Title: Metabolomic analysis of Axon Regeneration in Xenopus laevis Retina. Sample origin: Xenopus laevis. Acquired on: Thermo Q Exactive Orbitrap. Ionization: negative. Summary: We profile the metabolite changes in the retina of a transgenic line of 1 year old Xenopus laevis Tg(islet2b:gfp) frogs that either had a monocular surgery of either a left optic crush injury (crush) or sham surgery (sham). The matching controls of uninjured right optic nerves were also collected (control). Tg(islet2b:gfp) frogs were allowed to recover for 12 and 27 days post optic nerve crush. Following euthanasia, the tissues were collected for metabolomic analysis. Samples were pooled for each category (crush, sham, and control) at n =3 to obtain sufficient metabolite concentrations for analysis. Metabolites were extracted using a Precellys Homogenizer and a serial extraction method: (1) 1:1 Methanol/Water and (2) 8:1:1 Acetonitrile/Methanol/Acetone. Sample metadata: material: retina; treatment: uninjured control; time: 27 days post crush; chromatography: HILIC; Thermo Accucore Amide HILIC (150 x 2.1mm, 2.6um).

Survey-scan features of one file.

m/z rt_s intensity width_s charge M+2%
336.8590 5 3.8e4 17 - -
136.9087 5 2.4e4 6 - -
335.8621 5 1.8e4 17 - -
207.9181 5 9.1e3 9 - -
318.7983 5 8.9e3 8 - -
199.8863 5 4.3e3 13 - -
93.0067 7 3.6e4 4 - -
128.8770 7 1.3e4 6 - -
82.9528 7 1.2e4 4 - -
194.9237 7 9.9e3 5 - -
257.9190 7 8.8e3 10 - -
400.9095 7 6.6e3 12 - -
338.8591 7 6.4e3 8 - -
255.7704 7 6.4e3 14 - -
154.9227 7 5.9e3 17 - -
192.9321 7 4.0e3 7 - -
182.9879 7 2.8e3 10 - -
156.9956 7 2.4e3 7 - -
421.2269 8 4.9e4 12 1 -
128.9585 8 4.1e4 6 - -
316.9480 8 3.4e4 12 - -
258.9160 8 3.3e4 6 - -
230.7661 8 3.1e4 12 - -
232.7636 8 3.0e4 14 - -
129.9748 8 2.6e4 5 - -
148.0064 8 2.6e4 12 - -
160.8427 8 2.6e4 12 - -
178.8148 8 2.3e4 14 - -
326.8300 8 2.3e4 14 - -
235.9259 8 2.2e4 6 - -
126.8799 8 2.2e4 8 - -
176.8166 8 2.0e4 6 - -
248.8870 8 1.8e4 12 - -
144.8939 8 1.7e4 12 - -
384.9357 8 1.7e4 6 - -
186.1031 8 1.6e4 6 - -
197.8893 8 1.5e4 6 - -
264.9346 8 1.5e4 6 - -
332.9220 8 1.2e4 6 - -
144.8926 8 1.0e4 12 - -
325.1846 8 8.4e3 6 - -
311.1689 8 7.5e3 6 - -
238.8581 8 6.8e3 12 - -
265.9507 8 6.2e3 7 - -
119.9459 8 5.1e3 14 - -
339.2001 8 4.8e3 8 - -
254.9057 8 4.1e3 6 - -
324.8351 8 2.9e3 7 - -
246.1248 8 2.5e3 13 - -
173.8675 8 2.3e3 6 - -
134.8595 9 5.1e3 6 - -
144.9423 11 4.9e3 8 - -
87.7185 11 3.8e3 10 - -
340.8546 11 3.2e3 8 - -
103.9190 11 2.5e3 8 - -
132.8613 11 2.3e3 8 - -
102.9474 11 2.1e3 8 - -
305.9633 13 4.2e4 5 - -
307.9608 13 3.9e4 5 - -
159.8685 13 2.5e4 6 - -
135.9700 13 2.1e4 4 - -
176.8166 13 2.0e4 4 - -
186.1030 13 1.8e4 4 - -
166.8323 13 1.5e4 12 - -
309.9584 13 1.5e4 5 - -
169.8732 13 8.1e3 12 - -
386.8414 13 7.8e3 15 - -
236.0958 13 5.2e3 5 - -
139.0009 14 5.0e4 5 - -
158.8458 14 3.6e4 12 - -
234.7614 14 2.9e4 15 - -
126.8799 14 2.8e4 7 - -
227.7935 14 2.7e4 5 - -
123.9009 14 2.5e4 5 - -
196.9464 14 2.3e4 4 - -
132.8693 14 1.9e4 6 - -
102.9556 14 1.7e4 5 - -
152.9245 14 1.5e4 7 - -
105.9592 14 1.4e4 6 - -
174.8642 14 1.2e4 15 - -
173.0843 14 9.6e3 6 - -
138.9058 14 8.6e3 8 - -
246.8048 14 7.5e3 6 - -
244.8066 14 7.2e3 6 - -
315.8043 14 7.2e3 6 - -
87.7133 14 7.0e3 5 - -
87.7099 14 6.0e3 8 - -
91.8758 14 5.9e3 9 - -
179.8631 14 5.5e3 3 - -
181.8600 14 4.6e3 5 - -
203.8438 14 4.4e3 7 - -
383.1574 14 4.3e3 4 - -
200.8712 14 2.7e3 4 - -
139.0009 17 2.9e4 4 - -
189.8574 19 2.8e4 4 - -
177.8647 19 9.9e3 8 - -
180.8989 26 4.6e4 6 - -
189.8574 26 4.6e4 4 - -
180.9723 26 3.6e4 4 - -
137.0081 26 2.4e4 4 - -
142.8956 26 1.9e4 13 - -
126.8799 26 1.2e4 4 - -
135.9699 26 1.2e4 10 - -
176.8165 26 1.0e4 15 - -
132.8640 26 9.1e3 13 - -
188.9324 26 7.4e3 4 - -
91.0009 26 3.6e3 5 - -
156.0557 26 2.8e3 13 - -
172.0908 26 2.5e3 13 - -
87.7152 27 3.2e3 4 - -
180.8128 28 2.8e3 20 - -
92.0057 31 5.1e4 5 - -
93.0066 31 2.0e4 4 - -
107.9926 31 1.8e4 13 - -
177.8647 31 1.4e4 17 - -
102.9556 31 1.1e4 5 - -
235.9259 31 9.5e3 8 - -
234.7613 31 7.6e3 7 - -
82.9528 31 7.3e3 25 - -
129.9747 31 6.6e3 5 - -
104.9526 31 3.1e3 13 - -
181.8600 31 2.9e3 7 - -
87.7161 31 2.4e3 9 - -
307.8561 31 2.2e3 12 - -
164.0039 32 1.4e4 5 - -
258.9159 32 1.3e4 7 - -
326.8300 32 6.7e3 9 - -
452.9229 32 3.8e3 10 - -
180.8115 32 3.4e3 5 - -
325.8331 32 3.1e3 18 - -
119.9458 32 2.9e3 15 - -
386.8415 32 2.2e3 13 - -
105.9592 33 1.3e4 9 - -
180.9723 34 4.8e4 4 - -
139.0009 34 4.4e4 22 - -
248.9604 34 3.3e4 6 - -
137.0081 34 3.3e4 6 - -
146.9376 34 2.6e4 7 - -
189.9309 34 2.1e4 8 - -
159.8685 34 2.0e4 21 - -
158.8458 34 1.8e4 13 - -
316.9479 34 1.6e4 6 - -
201.8015 34 1.6e4 34 - -
186.1030 34 1.4e4 18 1 -
135.9699 34 1.2e4 5 - -
232.7635 34 1.1e4 8 - -
138.0045 34 1.1e4 16 - -
125.8990 34 9.8e3 8 - -
384.9355 34 7.9e3 12 - -
128.8769 34 7.8e3 8 - -
264.9345 34 7.6e3 9 - -
108.9344 34 6.2e3 8 - -
170.9434 34 6.2e3 8 - -
332.9220 34 6.1e3 7 - -
255.8220 34 5.7e3 8 - -
196.9464 34 5.5e3 25 - -
145.9407 34 4.9e3 16 - -
325.1844 34 4.7e3 13 - -
172.0910 34 3.9e3 7 - -
172.0832 34 3.7e3 14 - -
238.9315 34 3.7e3 13 - -
159.8778 34 3.6e3 15 - -
338.8592 34 2.3e3 16 - -
259.8161 34 2.1e3 10 - -
123.9009 35 2.4e4 20 - -
118.0035 35 5.8e3 7 - -
144.9908 36 1.5e4 10 - -
789.4208 36 2.1e3 7 - -
68.9944 37 1.4e4 19 - -
178.9765 38 9.6e3 5 - -
187.8606 40 2.7e4 10 - -
91.0003 40 7.2e3 6 - -
107.9926 43 1.8e4 12 - -
102.9556 43 1.0e4 3 - -
118.0134 43 4.3e3 10 - -
224.8031 43 4.3e3 4 - -
87.7143 43 2.5e3 12 - -
82.9706 44 4.3e4 10 - -
142.8956 44 2.0e4 9 - -
118.0035 44 5.3e3 8 - -
105.9592 45 1.2e4 6 - -
162.8652 45 2.3e3 18 - -
180.8989 46 3.4e4 6 - -
137.0081 46 2.0e4 4 - -
248.9604 46 1.8e4 7 - -
146.9376 46 1.7e4 6 - -
176.8166 46 1.2e4 12 - -
258.9159 46 1.0e4 7 - -
316.9480 46 9.3e3 6 - -
129.9747 46 9.0e3 6 - -
136.9087 46 8.1e3 6 - -
163.8386 46 7.8e3 10 - -
230.7660 46 7.5e3 7 - -
224.8033 46 7.1e3 4 - -
126.8799 46 6.9e3 6 - -
234.7613 46 6.3e3 7 - -
384.9356 46 5.8e3 6 - -
172.0910 46 3.7e3 13 - -
789.4043 46 2.9e3 7 - -
182.8098 46 2.1e3 14 - -
